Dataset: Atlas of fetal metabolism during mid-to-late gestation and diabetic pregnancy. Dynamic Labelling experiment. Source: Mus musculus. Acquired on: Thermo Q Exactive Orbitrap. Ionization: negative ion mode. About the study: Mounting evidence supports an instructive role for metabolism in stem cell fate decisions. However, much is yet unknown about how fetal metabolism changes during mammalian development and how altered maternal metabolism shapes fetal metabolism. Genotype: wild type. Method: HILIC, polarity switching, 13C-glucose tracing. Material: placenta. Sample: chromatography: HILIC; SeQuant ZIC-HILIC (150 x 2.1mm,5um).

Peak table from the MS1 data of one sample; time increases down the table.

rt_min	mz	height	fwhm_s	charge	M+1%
22.96	135.066	2.0e4	150	-	-
22.96	109.028	1.9e4	212	-	-
22.96	474.846	1.6e4	29	-	-
22.96	123.044	1.5e4	202	-	-
23.01	194.951	1.7e5	16	-	-
23.01	269.248	1.6e5	10	-	-
23.01	272.882	1.6e5	13	-	-
23.01	148.951	1.4e5	13	-	-
23.01	381.202	1.4e5	16	1	29
23.01	195.905	1.3e5	16	-	-
23.01	207.138	1.3e5	10	-	-
23.01	77.968	1.3e5	13	-	-
23.01	328.924	1.3e5	19	-	-
23.01	79.956	1.2e5	20	-	-
23.01	96.983	1.2e5	13	-	-
23.01	176.940	1.1e5	16	-	-
23.01	260.128	1.1e5	10	-	-
23.01	232.936	1.0e5	16	-	-
23.01	78.965	9.8e4	16	-	-
23.01	232.924	9.3e4	13	-	-
23.01	253.144	9.0e4	10	-	-
23.01	173.956	8.7e4	13	-	-
23.01	351.191	7.3e4	10	-	-
23.01	272.018	6.8e4	26	-	-
23.01	299.258	6.5e4	13	-	-
23.01	155.945	5.5e4	19	-	-
23.01	167.052	4.9e4	16	-	-
23.01	234.149	4.3e4	10	-	-
23.01	174.953	4.3e4	13	-	-
23.01	118.003	3.3e4	19	-	-
23.01	151.075	2.5e4	32	-	-
23.01	155.958	2.3e4	13	-	-
23.01	160.891	2.1e4	85	-	-
23.01	207.051	2.0e4	108	-	-
23.01	223.108	1.5e4	92	-	-
23.07	220.146	1.6e5	13	-	-
23.07	114.935	1.2e5	147	-	-
23.07	109.941	1.2e5	16	-	-
23.07	133.064	1.1e5	13	-	-
23.07	139.937	9.1e4	13	-	-
23.07	186.112	8.1e4	16	-	-
23.07	235.169	7.8e4	16	-	-
23.07	111.936	5.8e4	16	-	-
23.07	116.933	5.5e4	23	-	-
23.07	248.972	2.7e4	13	-	-
23.07	308.972	2.2e4	13	-	-
23.07	153.091	1.5e4	315	-	-
23.12	331.266	1.4e5	23	-	-
23.12	254.248	6.3e4	10	-	-
23.12	108.020	4.7e4	20	-	-
23.12	236.165	3.3e4	13	-	-
23.18	166.046	3.3e4	67	-	-
23.18	275.090	2.8e4	20	-	-
23.18	163.039	2.5e4	17	-	-
23.18	110.071	1.5e4	706	-	-
23.18	94.982	1.5e4	44	-	-
23.23	183.080	3.1e4	17	-	-
23.23	166.047	2.0e4	27	-	-
23.23	478.856	1.8e4	34	-	-
23.23	259.106	8.0e3	17	-	-
23.29	332.899	1.5e4	37	-	-
23.29	227.070	1.3e4	17	-	-
23.29	386.880	1.2e4	27	-	-
23.29	193.097	1.2e4	13	-	-
23.29	136.039	8.2e3	51	-	-
23.29	120.044	8.2e3	13	-	-
23.29	366.887	6.8e3	17	-	-
23.35	438.864	1.4e4	34	-	-
23.46	118.050	8.7e3	75	-	-
23.46	194.081	8.4e3	82	-	-
23.46	111.007	7.1e3	34	-	-
23.52	146.044	9.7e3	55	-	-
23.52	139.075	8.1e3	31	-	-
23.57	196.097	9.1e3	31	-	-
23.57	231.041	8.6e3	21	-	-
23.57	139.039	6.5e3	38	-	-
23.63	135.080	8.0e3	41	-	-
23.63	130.050	6.7e3	34	-	-
23.69	108.020	1.5e4	24	-	-
23.69	241.144	8.3e3	17	-	-
23.75	177.077	9.2e3	96	-	-
23.75	152.001	7.7e3	38	-	-
23.80	124.006	2.2e4	165	-	-
23.80	161.893	1.0e4	58	-	-
23.86	180.032	8.2e4	113	-	-
23.86	152.037	4.4e4	65	-	-
23.86	403.029	2.3e4	52	-	-
23.86	405.029	1.5e4	55	-	-
23.86	166.017	1.5e4	79	-	-
23.86	133.990	1.0e4	69	-	-
23.86	178.933	8.9e3	86	-	-
23.92	96.055	1.0e4	35	-	-
23.92	141.001	8.0e3	45	-	-
23.97	293.150	8.2e3	45	-	-
24.03	306.972	2.5e4	89	-	-
24.03	108.020	1.4e4	38	-	-
24.03	341.178	9.0e3	89	-	-
24.09	342.133	1.2e4	113	-	-
24.09	254.103	9.4e3	100	-	-
24.09	198.953	9.2e3	83	-	-
24.09	152.045	7.9e3	31	-	-
24.09	184.060	7.6e3	52	-	-
24.15	131.035	2.0e4	31	-	-
24.15	186.077	1.2e4	110	-	-
24.15	668.762	1.0e4	65	-	-
24.15	194.117	8.4e3	127	-	-
24.21	259.106	8.1e3	52	-	-
24.21	560.812	7.7e3	59	-	-
24.26	257.239	9.7e3	172	-	-
24.26	261.112	8.7e3	55	-	-
24.26	227.128	8.2e3	82	-	-
24.32	466.966	1.2e4	147	-	-
24.32	327.179	1.0e4	124	-	-
24.32	661.787	7.4e3	21	-	-
24.32	218.090	7.4e3	45	-	-
24.37	239.128	6.7e3	45	-	-
24.43	229.071	9.6e3	106	-	-
24.43	122.023	6.7e3	24	-	-
24.49	243.086	1.1e4	93	-	-
24.49	907.802	8.0e3	24	-	-
24.55	316.139	7.6e3	31	-	-
24.61	155.089	1.2e4	185	-	-
24.61	156.102	7.0e3	24	-	-
24.66	108.020	1.8e4	17	-	-
24.66	183.138	8.6e3	100	-	-
24.66	417.860	7.2e3	27	-	-
24.72	628.768	1.6e4	189	-	-
24.72	313.164	9.3e3	130	-	-
24.72	88.047	8.0e3	127	-	-
24.83	421.018	8.7e3	34	-	-
24.83	198.076	8.6e3	31	-	-
24.83	116.034	7.3e3	38	-	-
24.89	138.066	1.1e4	120	-	-
24.89	281.150	9.2e3	144	-	-
24.89	246.897	8.3e3	113	-	-
24.89	239.111	7.8e3	38	-	-
24.89	241.144	7.5e3	41	-	-
24.95	325.155	1.0e4	162	-	-
24.95	298.155	1.0e4	144	-	-
24.95	309.171	7.9e3	72	-	-
25.01	187.133	1.1e4	161	-	-
25.01	264.160	1.1e4	113	-	-
25.06	166.047	1.6e4	41	-	-
25.06	734.733	9.6e3	86	-	-
25.06	94.982	9.0e3	48	-	-
25.12	330.170	1.3e4	178	-	-
25.12	341.178	1.0e4	58	-	-
25.12	293.150	8.0e3	38	-	-
25.12	169.052	7.8e3	62	-	-
25.17	946.661	1.1e4	141	-	-
25.17	560.813	9.7e3	38	-	-
25.17	231.041	9.3e3	72	-	-
25.17	122.023	9.2e3	34	-	-
25.17	241.180	9.0e3	45	-	-
25.17	400.839	7.8e3	28	-	-
25.23	228.943	1.3e4	21	-	-
25.23	225.076	1.1e4	162	-	-
25.23	211.108	9.1e3	107	-	-
25.23	486.989	8.6e3	34	-	-
25.29	562.797	1.2e4	196	-	-
25.35	886.258	1.1e4	48	-	-
25.35	259.106	9.0e3	48	-	-
25.35	159.892	8.4e3	42	-	-
25.35	140.983	7.2e3	28	-	-
25.41	162.066	1.1e4	18	-	-
25.41	139.075	1.0e4	110	-	-
25.47	166.046	2.1e4	86	-	-
25.47	833.277	9.9e3	45	-	-
25.47	234.157	7.6e3	14	-	-
25.52	351.889	1.1e4	103	-	-
25.52	188.946	9.3e3	38	-	-
25.58	587.796	1.4e4	103	-	-
25.58	155.034	1.3e4	210	-	-
25.58	158.081	9.6e3	106	-	-
25.64	131.070	1.2e4	274	-	-
25.64	116.919	1.0e4	144	-	-
25.64	763.251	8.3e3	31	-	-
25.64	668.762	7.5e3	31	-	-
25.69	241.071	1.4e4	195	-	-
25.69	243.086	1.1e4	96	-	-
25.81	159.101	1.1e4	182	-	-
25.81	277.144	9.2e3	17	-	-
25.81	251.164	9.1e3	82	-	-
25.87	172.141	1.4e4	233	-	-
25.87	726.745	1.1e4	34	-	-
25.87	799.724	1.1e4	28	-	-
25.92	375.868	1.6e4	230	-	-
25.92	97.039	1.2e4	38	-	-
25.92	779.727	1.0e4	41	-	-
25.98	188.946	1.3e4	27	-	-
25.98	266.150	1.3e4	206	-	-
25.98	118.050	1.0e4	124	-	-
25.98	131.034	9.9e3	31	-	-
26.03	105.054	9.0e3	17	-	-
26.10	122.971	1.6e4	27	-	-
26.21	166.045	2.1e4	72	-	-
26.21	142.922	1.3e4	175	-	-
26.21	121.039	1.1e4	31	-	-
26.21	484.849	1.0e4	48	-	-
26.21	181.086	1.0e4	213	-	-
26.21	194.982	9.0e3	41	-	-
26.27	327.179	7.9e3	31	-	-
26.32	886.259	1.2e4	62	-	-
26.32	116.034	7.9e3	41	-	-
26.38	746.743	1.2e4	58	-	-
26.38	178.933	1.2e4	110	-	-
26.38	780.294	1.0e4	28	-	-
26.43	185.970	8.1e3	31	-	-
26.49	673.763	1.6e4	158	-	-
26.49	125.096	1.4e4	219	-	-
26.49	149.008	1.2e4	179	-	-
26.49	223.133	1.2e4	41	-	-
26.49	173.081	1.1e4	38	-	-
26.55	162.951	2.5e4	62	-	-
26.55	155.089	9.3e3	28	-	-
26.55	231.041	9.2e3	31	-	-
26.55	293.150	8.4e3	82	-	-
26.61	833.276	1.4e4	48	-	-
26.61	895.699	1.3e4	55	-	-
26.61	226.180	1.2e4	41	-	-
26.61	813.280	1.1e4	24	-	-
26.66	105.054	1.2e4	21	-	-
26.66	257.239	1.1e4	14	-	-
26.72	188.929	1.8e4	75	-	-
26.72	355.872	1.4e4	230	-	-
26.72	224.092	9.7e3	38	-	-
26.72	121.039	9.6e3	34	-	-
26.72	207.138	9.0e3	31	-	-
26.78	330.999	1.0e4	27	-	-
26.78	726.745	1.0e4	31	-	-
26.84	951.185	1.4e4	38	-	-
26.84	158.987	1.1e4	62	-	-
26.89	693.760	1.4e4	168	-	-
26.89	898.703	1.4e4	48	-	-
26.89	234.157	1.0e4	41	-	-
26.89	251.164	9.8e3	17	-	-
26.89	799.725	9.3e3	31	-	-
26.95	620.781	1.3e4	200	-	-
26.95	103.039	1.1e4	233	-	-
26.95	113.023	1.0e4	65	-	-
27.01	124.050	1.5e4	31	-	-
27.01	262.144	1.3e4	254	-	-
27.01	648.116	1.1e4	58	-	-
27.01	168.972	1.0e4	31	-	-
27.06	173.117	1.2e4	250	-	-
27.06	131.034	1.0e4	38	-	-
27.12	142.922	1.2e4	55	-	-
27.12	264.160	1.1e4	62	-	-
27.18	122.961	2.3e4	28	-	-
27.23	866.262	1.4e4	148	-	-
27.23	548.827	1.2e4	82	-	-
27.23	852.708	1.0e4	34	-	-
27.23	378.985	1.0e4	38	-	-
27.23	562.796	1.0e4	38	-	-
27.36	231.041	1.2e4	41	-	-
27.41	122.031	1.1e4	48	-	-
27.41	95.024	9.5e3	24	-	-
27.47	153.091	1.2e4	58	-	-
27.47	295.404	1.1e4	24	-	-
27.47	979.339	1.0e4	35	-	-
27.47	293.898	9.8e3	24	-	-
27.52	155.034	1.2e4	14	-	-
27.52	313.013	1.1e4	110	-	-
27.52	118.050	1.0e4	21	-	-
27.52	197.081	1.0e4	17	-	-
27.52	172.141	9.9e3	21	-	-
27.58	122.961	2.3e4	28	-	-
27.58	125.096	1.1e4	48	-	-
27.64	207.049	1.2e4	93	-	-
27.70	136.941	1.0e4	35	-	-
